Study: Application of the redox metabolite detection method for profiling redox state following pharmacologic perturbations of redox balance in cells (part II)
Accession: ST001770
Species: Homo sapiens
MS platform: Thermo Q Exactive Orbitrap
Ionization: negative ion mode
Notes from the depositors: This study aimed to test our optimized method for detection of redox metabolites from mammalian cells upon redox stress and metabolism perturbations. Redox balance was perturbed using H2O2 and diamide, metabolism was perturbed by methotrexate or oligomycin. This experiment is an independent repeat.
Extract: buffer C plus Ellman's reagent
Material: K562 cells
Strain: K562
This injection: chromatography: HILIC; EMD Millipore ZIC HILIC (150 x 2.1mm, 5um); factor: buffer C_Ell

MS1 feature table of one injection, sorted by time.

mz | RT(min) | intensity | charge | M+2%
227.140 | 3.34 | 5.6e4 | - | -
396.999 | 3.36 | 6.9e5 | - | -
276.980 | 3.38 | 2.4e5 | - | -
267.091 | 3.38 | 2.2e5 | - | -
211.061 | 3.38 | 2.0e5 | - | -
686.208 | 3.38 | 1.8e5 | 1 | -
465.901 | 3.38 | 1.8e5 | - | -
363.109 | 3.38 | 1.8e5 | 1 | -
117.019 | 3.38 | 1.7e5 | - | -
220.019 | 3.38 | 1.3e5 | - | -
158.127 | 3.38 | 1.2e5 | - | -
240.997 | 3.38 | 7.4e4 | - | -
423.974 | 3.38 | 5.7e4 | - | -
462.900 | 3.40 | 2.0e5 | 1 | -
323.909 | 3.40 | 9.0e4 | - | -
301.995 | 3.40 | 6.4e4 | - | -
229.135 | 3.41 | 4.0e5 | - | -
89.024 | 3.41 | 3.9e5 | - | -
135.030 | 3.41 | 2.1e5 | - | -
307.961 | 3.41 | 1.9e5 | - | -
96.970 | 3.41 | 1.7e5 | - | -
326.188 | 3.41 | 1.6e5 | - | -
488.912 | 3.41 | 1.5e5 | - | -
95.980 | 3.41 | 1.3e5 | - | -
373.084 | 3.41 | 1.2e5 | - | -
101.024 | 3.41 | 1.2e5 | - | -
558.836 | 3.41 | 1.1e5 | - | -
220.147 | 3.41 | 9.8e4 | - | -
393.990 | 3.41 | 5.9e4 | - | -
398.952 | 3.43 | 7.4e5 | - | -
150.986 | 3.45 | 8.5e5 | - | -
351.103 | 3.45 | 7.8e5 | - | -
167.989 | 3.45 | 5.4e5 | - | -
168.966 | 3.45 | 3.5e5 | - | -
552.936 | 3.45 | 3.5e5 | - | -
528.859 | 3.45 | 2.6e5 | - | -
145.051 | 3.45 | 2.5e5 | - | -
204.976 | 3.45 | 2.0e5 | - | -
265.148 | 3.45 | 1.5e5 | - | -
340.204 | 3.45 | 1.0e5 | - | -
309.958 | 3.45 | 9.0e4 | - | -
273.124 | 3.45 | 8.1e4 | - | -
371.067 | 3.45 | 7.9e4 | - | -
322.969 | 3.45 | 6.7e4 | - | -
400.949 | 3.49 | 4.3e5 | - | -
200.966 | 3.49 | 3.6e5 | - | -
275.988 | 3.49 | 3.5e5 | - | -
191.020 | 3.49 | 2.1e5 | - | -
592.754 | 3.49 | 1.7e5 | - | -
399.956 | 3.49 | 1.6e5 | - | -
231.955 | 3.49 | 1.6e5 | - | -
294.179 | 3.49 | 1.4e5 | - | -
524.867 | 3.49 | 1.3e5 | - | -
230.138 | 3.49 | 1.2e5 | - | -
672.911 | 3.49 | 1.2e5 | - | -
255.089 | 3.50 | 6.0e5 | - | -
220.179 | 3.52 | 3.7e5 | - | -
169.014 | 3.52 | 2.3e5 | - | -
235.170 | 3.52 | 1.9e5 | - | -
321.985 | 3.52 | 1.9e5 | - | -
118.005 | 3.52 | 1.8e5 | - | -
422.997 | 3.52 | 1.6e5 | - | -
448.919 | 3.56 | 9.1e5 | - | -
426.985 | 3.56 | 4.4e5 | - | -
137.036 | 3.56 | 3.5e5 | - | -
80.965 | 3.56 | 2.3e5 | - | -
352.106 | 3.56 | 2.1e5 | - | -
427.036 | 3.56 | 2.0e5 | - | -
450.916 | 3.56 | 1.8e5 | - | -
129.019 | 3.59 | 7.0e5 | - | -
152.995 | 3.59 | 6.8e5 | - | -
184.968 | 3.59 | 6.0e5 | - | -
150.056 | 3.59 | 5.3e5 | - | -
233.155 | 3.59 | 3.6e5 | - | -
135.971 | 3.59 | 2.8e5 | - | -
85.030 | 3.59 | 2.3e5 | - | -
294.969 | 3.59 | 2.0e5 | - | -
658.087 | 3.59 | 1.6e5 | - | -
638.028 | 3.59 | 1.5e5 | - | -
291.949 | 3.61 | 5.3e5 | - | -
152.982 | 3.63 | 9.2e5 | - | -
153.988 | 3.63 | 9.0e5 | - | -
155.963 | 3.63 | 8.7e5 | - | -
184.952 | 3.63 | 8.4e5 | - | -
186.965 | 3.63 | 5.7e5 | - | -
404.929 | 3.63 | 4.9e5 | - | -
366.970 | 3.63 | 4.6e5 | - | -
144.959 | 3.63 | 3.9e5 | - | -
229.950 | 3.63 | 3.6e5 | - | -
171.988 | 3.63 | 3.5e5 | - | -
229.130 | 3.63 | 2.7e5 | - | -
140.971 | 3.63 | 2.5e5 | - | -
449.922 | 3.63 | 2.3e5 | - | -
340.963 | 3.63 | 2.0e5 | - | -
241.218 | 3.63 | 1.8e5 | - | -
284.268 | 3.63 | 1.3e5 | - | -
113.960 | 3.66 | 8.5e5 | - | -
108.975 | 3.66 | 5.4e5 | - | -
335.947 | 3.66 | 5.0e5 | - | -
73.029 | 3.66 | 4.9e5 | - | -
